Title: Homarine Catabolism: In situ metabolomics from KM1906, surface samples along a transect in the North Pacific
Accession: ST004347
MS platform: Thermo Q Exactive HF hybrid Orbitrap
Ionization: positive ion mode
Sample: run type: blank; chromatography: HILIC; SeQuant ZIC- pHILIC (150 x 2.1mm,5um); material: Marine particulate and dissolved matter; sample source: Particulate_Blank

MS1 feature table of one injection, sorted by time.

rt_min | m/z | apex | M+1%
12.05 | 160.023 | 2.8e4 | -
12.05 | 245.008 | 2.7e4 | -
12.05 | 358.202 | 2.6e4 | -
12.06 | 353.982 | 2.9e4 | -
12.08 | 154.948 | 4.0e4 | -
12.08 | 199.181 | 3.1e4 | -
12.08 | 139.050 | 3.0e4 | -
12.09 | 136.062 | 4.1e4 | -
12.09 | 228.232 | 3.4e4 | -
12.09 | 268.250 | 2.8e4 | -
12.11 | 415.982 | 4.2e4 | -
12.11 | 649.884 | 3.2e4 | -
12.11 | 99.988 | 2.9e4 | -
12.11 | 523.896 | 2.7e4 | -
12.11 | 87.056 | 2.5e4 | -
12.14 | 85.051 | 6.1e4 | -
12.14 | 271.275 | 4.2e4 | -
12.14 | 111.069 | 4.0e4 | -
12.14 | 217.006 | 3.0e4 | -
12.14 | 169.122 | 2.9e4 | -
12.15 | 96.056 | 5.3e4 | -
12.15 | 120.056 | 4.7e4 | -
12.15 | 310.044 | 3.4e4 | -
12.15 | 323.057 | 3.3e4 | -
12.15 | 142.123 | 3.3e4 | -
12.15 | 129.102 | 2.9e4 | -
12.15 | 241.999 | 2.6e4 | -
12.17 | 212.986 | 5.1e4 | -
12.17 | 140.067 | 5.1e4 | -
12.17 | 137.057 | 4.7e4 | -
12.17 | 334.090 | 3.5e4 | -
12.17 | 240.142 | 3.3e4 | -
12.17 | 97.052 | 2.8e4 | -
12.18 | 125.020 | 1.0e5 | -
12.18 | 84.056 | 3.9e4 | -
12.18 | 105.045 | 3.4e4 | -
12.18 | 60.067 | 2.8e4 | -
12.18 | 198.149 | 2.7e4 | -
12.18 | 247.961 | 2.4e4 | -
12.20 | 95.546 | 7.1e4 | -
12.20 | 167.062 | 3.4e4 | -
12.20 | 77.039 | 2.9e4 | -
12.20 | 170.118 | 2.6e4 | -
12.20 | 86.097 | 2.6e4 | -
12.21 | 95.050 | 9.1e4 | -
12.21 | 501.914 | 6.1e4 | -
12.21 | 112.051 | 5.5e4 | -
12.21 | 123.117 | 3.6e4 | -
12.21 | 503.912 | 3.2e4 | -
12.21 | 89.060 | 2.8e4 | -
12.21 | 108.045 | 2.4e4 | -
12.23 | 102.092 | 1.0e5 | -
12.23 | 500.949 | 4.6e4 | -
12.23 | 336.123 | 4.4e4 | -
12.23 | 101.028 | 3.9e4 | -
12.23 | 353.981 | 3.0e4 | -
12.23 | 145.028 | 2.4e4 | -
12.24 | 267.977 | 4.5e4 | -
12.24 | 88.051 | 4.3e4 | -
12.24 | 455.961 | 3.5e4 | -
12.24 | 103.956 | 3.3e4 | -
12.24 | 109.102 | 3.3e4 | -
12.24 | 242.996 | 3.1e4 | -
12.24 | 93.045 | 2.5e4 | -
12.24 | 201.001 | 2.5e4 | -
12.26 | 91.030 | 8.3e4 | -
12.26 | 198.185 | 3.5e4 | -
12.26 | 67.042 | 3.3e4 | -
12.26 | 241.060 | 2.7e4 | -
12.26 | 191.957 | 2.6e4 | -
12.27 | 192.062 | 4.2e4 | -
12.27 | 112.087 | 4.1e4 | -
12.27 | 218.003 | 3.2e4 | -
12.27 | 265.177 | 2.9e4 | -
12.27 | 115.087 | 2.8e4 | -
12.27 | 410.971 | 2.6e4 | -
12.29 | 183.034 | 4.7e4 | -
12.29 | 258.206 | 2.7e4 | -
12.30 | 156.991 | 3.0e4 | -
12.30 | 199.169 | 2.9e4 | -
12.30 | 213.972 | 2.6e4 | -
12.32 | 359.139 | 5.9e4 | -
12.32 | 101.028 | 4.2e4 | -
12.32 | 77.039 | 3.6e4 | -
12.33 | 89.072 | 4.8e4 | -
12.33 | 115.060 | 3.5e4 | -
12.33 | 125.091 | 3.4e4 | -
12.33 | 212.165 | 2.6e4 | -
12.35 | 227.024 | 3.5e4 | -
12.35 | 498.916 | 3.2e4 | -
12.36 | 122.097 | 3.8e4 | -
12.36 | 135.102 | 3.8e4 | -
12.36 | 240.143 | 2.7e4 | -
12.36 | 87.056 | 2.7e4 | -
12.36 | 164.137 | 2.7e4 | -
12.36 | 346.988 | 2.6e4 | -
12.38 | 227.514 | 4.7e4 | -
12.38 | 230.248 | 4.5e4 | -
12.38 | 105.034 | 4.4e4 | -
12.38 | 103.087 | 3.3e4 | -
12.38 | 113.071 | 2.5e4 | -
12.39 | 142.080 | 4.2e4 | -
12.39 | 204.066 | 3.8e4 | -
12.39 | 240.986 | 2.8e4 | -
12.41 | 95.049 | 7.8e4 | -
12.41 | 395.144 | 4.7e4 | -
12.41 | 102.536 | 2.6e4 | -
12.41 | 89.060 | 2.5e4 | -
12.42 | 101.108 | 5.0e4 | -
12.42 | 104.050 | 4.5e4 | -
12.42 | 99.532 | 4.5e4 | -
12.42 | 226.047 | 3.9e4 | -
12.42 | 229.079 | 3.8e4 | -
12.42 | 398.968 | 3.7e4 | -
12.44 | 98.995 | 8.3e4 | -
12.44 | 267.062 | 6.5e4 | -
12.44 | 564.130 | 4.5e4 | -
12.44 | 101.028 | 4.2e4 | -
12.44 | 144.138 | 3.3e4 | -
12.44 | 208.065 | 3.2e4 | -
12.44 | 217.006 | 2.5e4 | -
12.45 | 186.055 | 7.6e4 | -
12.45 | 434.137 | 5.3e4 | -
12.45 | 377.134 | 4.9e4 | -
12.45 | 417.156 | 4.7e4 | -
12.45 | 216.095 | 4.5e4 | -
12.45 | 80.980 | 4.3e4 | -
12.45 | 417.126 | 3.8e4 | -
12.45 | 202.033 | 3.0e4 | -
12.45 | 89.042 | 2.9e4 | -
12.47 | 377.146 | 1.0e5 | -
12.47 | 227.510 | 4.6e4 | -
12.47 | 311.051 | 3.5e4 | -
12.47 | 396.394 | 3.4e4 | -
12.47 | 199.181 | 2.9e4 | -
12.47 | 137.056 | 2.8e4 | -
12.47 | 302.998 | 2.6e4 | -
12.48 | 228.019 | 3.5e4 | -
12.50 | 337.153 | 4.5e4 | -
12.50 | 374.195 | 3.7e4 | -
12.50 | 109.076 | 2.5e4 | -
12.51 | 153.033 | 4.5e4 | -
12.51 | 127.025 | 4.3e4 | -
12.51 | 140.082 | 3.5e4 | -
12.51 | 91.042 | 3.4e4 | -
12.51 | 99.067 | 3.0e4 | -
12.53 | 420.158 | 5.1e4 | -
12.53 | 277.053 | 4.5e4 | -
12.53 | 61.049 | 4.0e4 | -
12.53 | 523.104 | 3.4e4 | -
12.53 | 195.122 | 2.6e4 | -
12.54 | 179.054 | 4.4e4 | -
12.54 | 334.090 | 3.8e4 | -
12.54 | 136.062 | 3.2e4 | -
12.54 | 63.064 | 3.1e4 | -
12.54 | 229.072 | 2.9e4 | -
12.54 | 283.039 | 2.4e4 | -
12.56 | 123.394 | 3.5e4 | -
12.56 | 242.996 | 3.0e4 | -
12.57 | 415.982 | 5.3e4 | -
12.57 | 143.154 | 3.3e4 | -
12.57 | 268.250 | 3.1e4 | -
12.57 | 192.062 | 3.1e4 | -
12.57 | 60.067 | 2.7e4 | -
12.59 | 183.036 | 4.1e4 | -
12.59 | 234.185 | 3.2e4 | -
12.59 | 88.051 | 3.0e4 | -
12.59 | 198.185 | 2.7e4 | -
12.60 | 98.097 | 3.1e4 | -
12.60 | 243.207 | 2.7e4 | -
12.60 | 97.085 | 2.6e4 | -
12.62 | 132.077 | 4.2e4 | -
12.62 | 396.037 | 3.7e4 | -
12.62 | 74.033 | 3.1e4 | -
12.62 | 111.069 | 3.0e4 | -
12.62 | 227.024 | 2.7e4 | -
12.64 | 159.030 | 4.7e4 | -
12.64 | 336.123 | 4.5e4 | -
12.64 | 626.910 | 3.8e4 | -
12.64 | 309.992 | 3.2e4 | -
12.64 | 314.147 | 3.0e4 | -
12.64 | 62.983 | 2.7e4 | -
12.65 | 239.985 | 8.5e4 | -
12.65 | 238.988 | 8.3e4 | -
12.65 | 67.042 | 3.9e4 | -
12.67 | 500.949 | 5.4e4 | -
12.67 | 454.961 | 5.1e4 | -
12.67 | 260.009 | 4.7e4 | -
12.67 | 154.948 | 4.4e4 | -
12.67 | 497.920 | 3.1e4 | -
12.67 | 87.056 | 2.8e4 | -
12.67 | 178.023 | 2.5e4 | -
12.67 | 240.986 | 2.5e4 | -
12.68 | 163.033 | 9.8e4 | -
12.68 | 327.001 | 3.6e4 | -
12.68 | 142.123 | 2.8e4 | -
12.70 | 167.062 | 4.1e4 | -
12.70 | 115.059 | 3.7e4 | -
12.70 | 354.978 | 3.3e4 | -
12.70 | 239.964 | 3.1e4 | -
12.70 | 323.057 | 2.8e4 | -
12.70 | 121.958 | 2.7e4 | -
12.71 | 229.073 | 3.1e4 | -
12.71 | 649.884 | 3.0e4 | -
12.73 | 74.531 | 3.3e4 | -
12.73 | 236.074 | 3.1e4 | -
12.74 | 120.056 | 4.1e4 | -
12.74 | 197.995 | 4.1e4 | -
12.74 | 523.896 | 2.5e4 | -
12.76 | 132.077 | 4.4e4 | -
12.76 | 316.000 | 4.3e4 | -
12.76 | 119.036 | 3.9e4 | -
12.76 | 61.049 | 3.2e4 | -
12.76 | 144.138 | 2.9e4 | -
12.76 | 99.988 | 2.8e4 | -
12.76 | 84.019 | 2.6e4 | -
12.77 | 542.941 | 7.4e4 | -
12.77 | 268.250 | 2.5e4 | -
12.79 | 360.181 | 3.7e4 | -
12.79 | 228.232 | 3.4e4 | -
12.79 | 214.971 | 3.1e4 | -
12.79 | 137.056 | 3.1e4 | -
12.80 | 83.039 | 3.1e4 | -
12.83 | 219.989 | 3.4e4 | -
12.83 | 234.186 | 2.9e4 | -
12.83 | 84.056 | 2.8e4 | -
12.85 | 202.040 | 3.4e4 | -
12.85 | 111.056 | 3.2e4 | -
12.85 | 65.012 | 3.1e4 | -
12.85 | 112.076 | 2.9e4 | -
12.85 | 628.910 | 2.7e4 | -
12.86 | 101.028 | 3.8e4 | -
12.86 | 262.050 | 3.4e4 | -
12.86 | 396.037 | 2.6e4 | -
12.86 | 383.400 | 2.5e4 | -
12.88 | 227.024 | 3.0e4 | -
12.88 | 99.067 | 2.6e4 | -
12.88 | 123.532 | 2.5e4 | -
12.89 | 98.097 | 3.5e4 | -
12.89 | 97.001 | 3.5e4 | -
12.89 | 413.987 | 3.3e4 | -
12.89 | 98.985 | 3.0e4 | -
12.89 | 122.097 | 2.9e4 | -
12.89 | 247.961 | 2.4e4 | -
12.91 | 95.050 | 9.1e4 | -
12.91 | 142.123 | 2.9e4 | -
12.91 | 209.154 | 2.4e4 | -
12.92 | 112.062 | 8.6e4 | -
12.92 | 455.962 | 3.6e4 | -
12.92 | 183.994 | 3.5e4 | -
12.92 | 126.067 | 3.1e4 | -
12.92 | 85.077 | 3.0e4 | -
12.92 | 223.021 | 3.0e4 | -
12.92 | 712.878 | 2.5e4 | -
12.92 | 103.552 | 2.5e4 | -
12.94 | 360.181 | 3.7e4 | -
12.95 | 115.558 | 5.9e4 | -
12.95 | 159.062 | 3.5e4 | -
12.95 | 649.884 | 3.0e4 | -
12.95 | 710.881 | 2.7e4 | -
12.95 | 395.008 | 2.7e4 | -
12.95 | 201.001 | 2.6e4 | -
12.97 | 183.034 | 5.2e4 | -
12.97 | 192.062 | 4.2e4 | -
12.97 | 279.002 | 3.6e4 | -
12.97 | 136.062 | 3.4e4 | -
12.97 | 115.087 | 2.7e4 | -
12.98 | 195.975 | 7.4e4 | -
12.98 | 125.091 | 3.5e4 | -
12.98 | 229.072 | 3.4e4 | -
12.98 | 145.986 | 3.4e4 | -
12.98 | 95.019 | 3.3e4 | -
12.98 | 302.998 | 2.8e4 | -
13.00 | 227.512 | 5.1e4 | -
13.00 | 102.536 | 3.3e4 | -
13.00 | 139.988 | 3.2e4 | -
13.00 | 180.073 | 3.1e4 | -
13.01 | 122.689 | 4.4e4 | -
13.01 | 452.928 | 3.4e4 | -
13.01 | 130.086 | 2.8e4 | -
13.03 | 221.023 | 9.0e4 | -
13.03 | 96.056 | 4.9e4 | -
13.03 | 544.939 | 4.5e4 | -
13.03 | 260.009 | 4.5e4 | -
13.03 | 215.088 | 4.4e4 | -
13.03 | 208.127 | 3.9e4 | -
13.03 | 480.941 | 3.5e4 | -
13.03 | 218.003 | 3.4e4 | -
13.04 | 397.972 | 5.4e4 | -
13.04 | 199.169 | 3.8e4 | -
13.04 | 97.001 | 3.2e4 | -
13.04 | 156.991 | 3.0e4 | -
13.04 | 323.057 | 2.8e4 | -
13.06 | 101.028 | 4.5e4 | -
13.06 | 648.887 | 3.3e4 | -
13.06 | 492.324 | 2.9e4 | -
13.07 | 398.968 | 4.9e4 | -
13.07 | 178.986 | 3.7e4 | -
13.07 | 392.288 | 3.6e4 | -
13.07 | 242.996 | 3.5e4 | -
13.07 | 396.037 | 3.3e4 | -
13.07 | 153.033 | 3.1e4 | -
13.09 | 141.074 | 8.4e4 | -
13.09 | 316.000 | 4.7e4 | -
13.09 | 523.896 | 3.6e4 | -
13.09 | 112.087 | 3.5e4 | -
13.09 | 430.959 | 3.1e4 | -
13.09 | 234.185 | 2.6e4 | -
13.10 | 95.050 | 9.6e4 | -
13.10 | 396.970 | 7.9e4 | -
13.10 | 254.999 | 5.2e4 | -
13.10 | 118.123 | 4.5e4 | -
13.10 | 240.143 | 3.8e4 | -
13.10 | 109.102 | 3.0e4 | -
13.12 | 499.952 | 5.2e4 | -
13.12 | 334.090 | 4.0e4 | -
13.12 | 192.954 | 3.2e4 | -
13.12 | 115.060 | 3.1e4 | -
13.12 | 77.039 | 2.9e4 | -
13.13 | 63.064 | 3.4e4 | -
13.13 | 81.521 | 3.3e4 | -
13.13 | 67.042 | 3.0e4 | -
13.13 | 141.014 | 3.0e4 | -
13.15 | 191.957 | 3.2e4 | -
13.15 | 205.086 | 2.5e4 | -
13.16 | 396.395 | 3.6e4 | -
13.16 | 101.028 | 3.5e4 | -
13.16 | 272.009 | 2.9e4 | -
13.18 | 233.981 | 8.3e4 | -
13.18 | 179.997 | 6.2e4 | -
13.18 | 142.048 | 5.4e4 | -
13.18 | 183.036 | 4.4e4 | -
13.18 | 233.112 | 4.0e4 | -
13.18 | 247.961 | 3.8e4 | -
13.18 | 202.040 | 3.4e4 | -
13.18 | 125.091 | 3.1e4 | -
13.19 | 123.394 | 4.3e4 | -
13.19 | 229.199 | 3.4e4 | -
13.19 | 302.998 | 3.2e4 | -
13.19 | 171.138 | 3.0e4 | -
13.19 | 60.067 | 2.9e4 | -
13.19 | 159.975 | 2.7e4 | -
13.21 | 138.028 | 1.1e5 | -
13.21 | 101.028 | 4.9e4 | -
13.21 | 712.879 | 3.5e4 | -
13.21 | 116.953 | 3.4e4 | -
13.21 | 226.034 | 3.2e4 | -
13.21 | 289.984 | 2.8e4 | -
13.22 | 392.288 | 4.1e4 | -
13.24 | 142.123 | 2.6e4 | -
13.25 | 267.977 | 5.0e4 | -
13.27 | 111.056 | 3.1e4 | -
13.27 | 97.001 | 2.9e4 | -
13.29 | 199.181 | 3.4e4 | -
13.30 | 99.056 | 7.0e4 | -
13.30 | 83.536 | 6.8e4 | -
13.30 | 350.017 | 5.1e4 | -
13.30 | 452.928 | 3.2e4 | -
13.30 | 122.097 | 2.6e4 | -
13.30 | 456.959 | 2.6e4 | -
13.32 | 327.001 | 4.9e4 | -
13.32 | 647.884 | 4.9e4 | -
13.32 | 193.002 | 3.3e4 | -
13.32 | 63.064 | 3.2e4 | -
13.33 | 227.510 | 4.9e4 | -
13.33 | 323.057 | 3.3e4 | -
13.33 | 157.134 | 3.2e4 | -
13.33 | 212.165 | 2.8e4 | -
13.33 | 198.149 | 2.5e4 | -
13.35 | 260.009 | 3.2e4 | -
13.35 | 142.123 | 2.8e4 | -
13.35 | 84.019 | 2.5e4 | -
13.35 | 234.185 | 2.5e4 | -
13.36 | 102.029 | 2.7e4 | -
13.38 | 213.972 | 3.2e4 | -
13.38 | 98.097 | 2.5e4 | -
13.39 | 370.991 | 5.7e4 | -
13.39 | 239.964 | 3.3e4 | -
13.39 | 192.954 | 2.6e4 | -
13.39 | 98.985 | 2.6e4 | -
13.41 | 232.984 | 6.9e4 | -
13.41 | 91.042 | 3.4e4 | -
13.41 | 310.045 | 2.7e4 | -
13.41 | 152.036 | 2.5e4 | -
13.42 | 183.034 | 4.4e4 | -
13.42 | 93.041 | 4.3e4 | -
13.42 | 262.050 | 2.9e4 | -
13.42 | 498.917 | 2.8e4 | -
13.42 | 195.122 | 2.7e4 | -
13.44 | 215.019 | 5.7e4 | -
13.44 | 329.964 | 4.7e4 | -
13.44 | 642.888 | 2.9e4 | -
13.44 | 202.040 | 2.8e4 | -
13.45 | 192.062 | 2.9e4 | -
13.45 | 151.097 | 2.5e4 | -
13.47 | 95.050 | 9.6e4 | -
13.47 | 503.913 | 4.1e4 | -
13.47 | 223.021 | 4.1e4 | -
13.47 | 229.072 | 3.0e4 | -
13.48 | 165.064 | 1.0e5 | -
